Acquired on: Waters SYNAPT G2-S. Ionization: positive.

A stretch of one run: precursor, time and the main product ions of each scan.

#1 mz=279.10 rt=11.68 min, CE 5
# s above 25% of base peak
201.05, 279.10
# m 5-25%
53.87, 93.50, 111.02, 116.29, 177.13, 185.01, 248.16, 267.00

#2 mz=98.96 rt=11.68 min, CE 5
# s above 25% of base peak
56.80, 83.55, 98.99

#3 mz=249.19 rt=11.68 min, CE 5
# s above 25% of base peak
112.27, 118.07, 161.10, 249.19
# m 5-25%
105.07, 118.08, 133.07, 134.07, 162.94, 233.15

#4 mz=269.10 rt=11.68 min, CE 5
# s above 25% of base peak
55.66, 69.07, 185.10, 225.13, 241.07, 269.10
# m 5-25%
55.72, 212.04, 269.10, 269.16

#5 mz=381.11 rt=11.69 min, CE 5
# s above 25% of base peak
186.16, 261.19, 381.12
# m 5-25%
59.64, 171.69, 239.15, 249.26, 273.59

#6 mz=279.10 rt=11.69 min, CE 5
# s above 25% of base peak
201.05, 279.10
# m 5-25%
173.06, 241.07
# w below 5%
123.00, 170.17, 194.14, 201.13, 223.02, 248.25

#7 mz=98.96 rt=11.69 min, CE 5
# s above 25% of base peak
98.98, 99.30
# m 5-25%
95.94

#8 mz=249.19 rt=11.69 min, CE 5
# s above 25% of base peak
161.10, 179.79, 194.13, 249.19
# m 5-25%
98.98, 133.07, 145.10, 161.10, 162.10, 165.49

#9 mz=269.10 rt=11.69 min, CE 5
# s above 25% of base peak
117.07, 182.87, 196.03, 197.04, 225.04, 231.52, 241.07, 269.07, 269.10, 269.11

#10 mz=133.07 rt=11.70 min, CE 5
# s above 25% of base peak
57.31, 90.05, 90.61, 133.07, 133.13

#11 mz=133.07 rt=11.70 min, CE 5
# s above 25% of base peak
55.72, 106.07, 107.05, 116.05, 133.07

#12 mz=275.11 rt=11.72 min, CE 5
# s above 25% of base peak
201.05, 208.28, 275.11
# m 5-25%
55.46, 81.08, 103.06, 142.53, 172.95, 173.05, 238.47
